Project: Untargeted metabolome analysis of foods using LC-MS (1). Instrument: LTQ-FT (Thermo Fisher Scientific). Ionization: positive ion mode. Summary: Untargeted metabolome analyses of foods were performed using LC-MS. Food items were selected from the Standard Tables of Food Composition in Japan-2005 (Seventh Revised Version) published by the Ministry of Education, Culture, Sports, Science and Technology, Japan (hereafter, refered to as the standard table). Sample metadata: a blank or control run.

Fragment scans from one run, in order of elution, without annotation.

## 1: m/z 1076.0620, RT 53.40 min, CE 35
Large [above 20% of base peak]	1016.557, 1035.932
Small [below 20%]	897.262, 954.051

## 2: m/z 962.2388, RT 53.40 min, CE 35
Large [above 20% of base peak]	383.427, 562.554, 768.048, 925.978

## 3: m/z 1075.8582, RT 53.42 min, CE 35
Large [above 20% of base peak]	444.509, 691.386, 887.259

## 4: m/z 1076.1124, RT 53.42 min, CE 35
Large [above 20% of base peak]	1037.746

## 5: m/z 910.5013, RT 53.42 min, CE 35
Large [above 20% of base peak]	385.898

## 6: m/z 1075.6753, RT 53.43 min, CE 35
Large [above 20% of base peak]	506.002, 996.186, 1007.467

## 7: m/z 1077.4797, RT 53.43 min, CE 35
Large [above 20% of base peak]	979.579, 1009.598, 1028.897

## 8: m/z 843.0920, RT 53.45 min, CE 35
Large [above 20% of base peak]	435.198, 667.098, 693.199

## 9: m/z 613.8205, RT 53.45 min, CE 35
Large [above 20% of base peak]	335.138, 584.168, 595.179, 595.941

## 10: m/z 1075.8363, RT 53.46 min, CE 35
Large [above 20% of base peak]	1044.894, 1055.447

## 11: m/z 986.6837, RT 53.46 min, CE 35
Large [above 20% of base peak]	548.816, 654.456, 662.720, 665.498, 668.608, 791.590, 892.329, 942.305, 949.983
Small [below 20%]	635.877

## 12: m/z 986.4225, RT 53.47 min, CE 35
Large [above 20% of base peak]	370.132, 749.064, 811.149, 868.339, 869.906
Small [below 20%]	289.209, 596.554, 742.458, 871.653, 875.621, 943.652

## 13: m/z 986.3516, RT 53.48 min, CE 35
Large [above 20% of base peak]	512.443, 876.776, 887.776, 899.545, 924.391, 929.796, 942.778, 944.641, 965.449, 966.989, 969.314
Small [below 20%]	420.934, 646.695, 722.338, 727.016, 857.820, 874.753, 880.739, 915.737

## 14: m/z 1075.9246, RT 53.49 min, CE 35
Large [above 20% of base peak]	724.872, 1051.229

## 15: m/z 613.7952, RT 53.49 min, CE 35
Large [above 20% of base peak]	282.918, 396.995, 480.964, 555.274, 577.158
Small [below 20%]	213.957

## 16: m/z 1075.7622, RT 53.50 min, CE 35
Large [above 20% of base peak]	832.467, 987.828, 1066.590
Small [below 20%]	674.786

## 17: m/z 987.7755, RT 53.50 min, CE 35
Large [above 20% of base peak]	719.251, 723.336, 773.590, 882.293, 943.825, 960.229, 963.241
Small [below 20%]	961.180

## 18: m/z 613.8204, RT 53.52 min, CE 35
Large [above 20% of base peak]	575.340, 595.673, 596.468

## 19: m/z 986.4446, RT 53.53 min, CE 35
Large [above 20% of base peak]	609.639, 940.325, 959.379, 966.449
Small [below 20%]	299.913, 725.826, 742.782

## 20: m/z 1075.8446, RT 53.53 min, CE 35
Large [above 20% of base peak]	556.449, 882.219

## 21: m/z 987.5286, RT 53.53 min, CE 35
Large [above 20% of base peak]	832.705, 833.480
Small [below 20%]	664.743

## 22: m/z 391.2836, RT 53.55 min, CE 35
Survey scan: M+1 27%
Large [above 20% of base peak]	148.993, 149.940, 251.297, 261.745, 279.949, 302.847, 329.115, 343.093, 356.838
Small [below 20%]	152.863, 155.078, 166.926, 210.941, 258.139, 270.729, 279.273, 288.225, 289.952, 306.182, 327.107, 348.997, 360.732

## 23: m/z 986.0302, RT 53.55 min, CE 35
Large [above 20% of base peak]	624.171, 865.123, 927.594

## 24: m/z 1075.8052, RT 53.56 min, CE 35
Large [above 20% of base peak]	1030.767

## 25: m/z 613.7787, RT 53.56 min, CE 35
Large [above 20% of base peak]	415.101, 428.777, 488.084, 594.555
Small [below 20%]	550.734, 596.079

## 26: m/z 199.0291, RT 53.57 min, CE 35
Large [above 20% of base peak]	157.949, 181.004
Small [below 20%]	82.909, 93.104, 96.971, 106.886, 107.961, 110.925, 135.006, 138.944, 163.038

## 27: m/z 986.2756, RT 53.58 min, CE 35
Large [above 20% of base peak]	918.831, 942.487, 968.763
Small [below 20%]	969.479

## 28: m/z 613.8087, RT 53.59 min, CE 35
Large [above 20% of base peak]	273.034, 333.364, 567.317, 569.626, 574.844, 604.826
Small [below 20%]	595.059

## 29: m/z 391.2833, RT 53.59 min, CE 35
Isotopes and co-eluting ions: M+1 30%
Large [above 20% of base peak]	149.014, 167.014, 167.987, 260.876, 279.948, 339.043, 357.080, 374.169
Small [below 20%]	113.153, 113.955, 150.097, 212.962, 229.140, 256.729, 279.063, 289.294, 306.811, 314.966, 318.068, 333.238, 350.243

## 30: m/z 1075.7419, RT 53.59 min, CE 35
Large [above 20% of base peak]	837.168, 1068.859

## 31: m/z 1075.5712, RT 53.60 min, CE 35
Large [above 20% of base peak]	546.979

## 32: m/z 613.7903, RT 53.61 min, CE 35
Large [above 20% of base peak]	297.141, 518.226, 578.244, 595.585, 596.287, 605.454

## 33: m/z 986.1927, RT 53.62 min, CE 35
Large [above 20% of base peak]	731.604, 965.449, 969.422
Small [below 20%]	792.886, 824.741

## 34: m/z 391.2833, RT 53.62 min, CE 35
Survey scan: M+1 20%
Large [above 20% of base peak]	148.951, 159.210, 167.076, 207.006, 261.754, 278.998, 279.992, 311.133, 325.164, 343.324, 356.675, 374.279, 375.189
Small [below 20%]	149.905, 172.010, 237.234, 256.231, 260.710, 290.151, 297.292, 323.305, 361.045

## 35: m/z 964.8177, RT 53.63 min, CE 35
Large [above 20% of base peak]	900.525, 930.660
Small [below 20%]	925.959

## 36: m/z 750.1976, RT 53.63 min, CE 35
Large [above 20% of base peak]	201.240, 601.160, 650.217, 653.313, 654.278, 687.709, 706.650, 731.423
Small [below 20%]	721.788

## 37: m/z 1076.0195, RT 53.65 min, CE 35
Large [above 20% of base peak]	1017.339

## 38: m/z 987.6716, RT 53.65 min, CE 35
Large [above 20% of base peak]	967.188, 968.449, 969.254, 972.654
Small [below 20%]	512.352, 629.541, 780.716, 933.790, 941.971

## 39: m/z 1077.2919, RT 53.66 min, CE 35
Large [above 20% of base peak]	500.384

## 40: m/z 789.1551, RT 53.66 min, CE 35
Large [above 20% of base peak]	267.332, 404.979, 753.029, 761.248

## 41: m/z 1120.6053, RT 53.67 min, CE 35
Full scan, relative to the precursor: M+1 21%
Large [above 20% of base peak]	438.655, 831.252

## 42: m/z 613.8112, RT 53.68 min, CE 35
Large [above 20% of base peak]	267.350, 509.320, 556.774, 569.808

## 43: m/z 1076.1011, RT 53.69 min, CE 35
Large [above 20% of base peak]	626.239, 688.452, 734.559, 745.507, 897.082
Small [below 20%]	442.271, 899.112

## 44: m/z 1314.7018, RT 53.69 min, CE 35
Large [above 20% of base peak]	1288.508, 1294.111
Small [below 20%]	742.140, 749.052, 877.056

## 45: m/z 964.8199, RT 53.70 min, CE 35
Large [above 20% of base peak]	522.629, 788.093, 789.904, 883.761, 918.878, 947.150
Small [below 20%]	890.631

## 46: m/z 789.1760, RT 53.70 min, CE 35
Large [above 20% of base peak]	528.028, 674.720, 678.160, 731.852, 772.607
Small [below 20%]	707.334, 771.365

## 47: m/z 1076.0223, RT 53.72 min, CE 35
Large [above 20% of base peak]	792.024, 843.910, 848.018

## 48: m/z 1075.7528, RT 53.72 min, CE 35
Large [above 20% of base peak]	1055.943, 1058.319, 1060.766
Small [below 20%]	1018.145

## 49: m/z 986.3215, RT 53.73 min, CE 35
Large [above 20% of base peak]	542.699, 754.238, 918.620
Small [below 20%]	353.749, 597.163, 898.585, 964.153

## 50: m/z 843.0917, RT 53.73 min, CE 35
Large [above 20% of base peak]	762.953, 811.554

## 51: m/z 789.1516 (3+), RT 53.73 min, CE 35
Large [above 20% of base peak]	1920.312, 1937.511, 1942.711, 1953.535, 1957.247, 1977.510, 1983.061, 1988.586, 1991.049
Small [below 20%]	1876.537, 1895.320, 1896.686, 1921.797, 1926.292, 1970.792, 1974.098, 1975.642, 1982.459, 1984.747, 1985.397, 1991.907, 1997.408

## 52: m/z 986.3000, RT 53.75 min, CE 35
Large [above 20% of base peak]	742.525, 868.911, 968.522, 970.025
Small [below 20%]	427.272, 468.889, 602.296, 624.237, 859.740, 864.283, 875.927, 950.324

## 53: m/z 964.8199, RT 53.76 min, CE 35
Large [above 20% of base peak]	673.209, 796.537, 808.958, 937.170, 946.159, 947.550
Small [below 20%]	413.205

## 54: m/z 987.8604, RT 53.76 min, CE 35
Large [above 20% of base peak]	291.736, 792.561, 968.999

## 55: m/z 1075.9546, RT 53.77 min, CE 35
Large [above 20% of base peak]	577.669, 1054.547, 1060.636
Small [below 20%]	331.345

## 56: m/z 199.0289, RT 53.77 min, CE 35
Large [above 20% of base peak]	158.029, 163.053, 181.006
Small [below 20%]	68.984, 70.045, 79.071, 81.041, 83.020, 84.969, 95.101, 99.917, 106.901, 111.018, 111.880, 114.061, 121.066, 124.879, 128.150, 135.053, 139.121, 156.023

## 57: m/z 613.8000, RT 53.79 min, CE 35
Large [above 20% of base peak]	368.900, 443.131, 455.245, 534.997

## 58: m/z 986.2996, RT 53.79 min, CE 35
Large [above 20% of base peak]	613.871, 921.745
Small [below 20%]	395.110, 801.986, 949.647, 971.644

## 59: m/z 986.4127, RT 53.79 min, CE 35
Large [above 20% of base peak]	868.477, 871.954

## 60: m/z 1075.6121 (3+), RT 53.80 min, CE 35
Large [above 20% of base peak]	1894.692, 1937.594, 1967.793, 1969.166, 1993.762
Small [below 20%]	1150.367, 1334.012, 1902.587, 1909.606, 1925.935, 1943.313, 1944.323, 1952.101, 1961.360, 1966.324, 1973.361, 1976.342, 1982.471, 1984.021, 1989.989, 1995.980, 1997.740
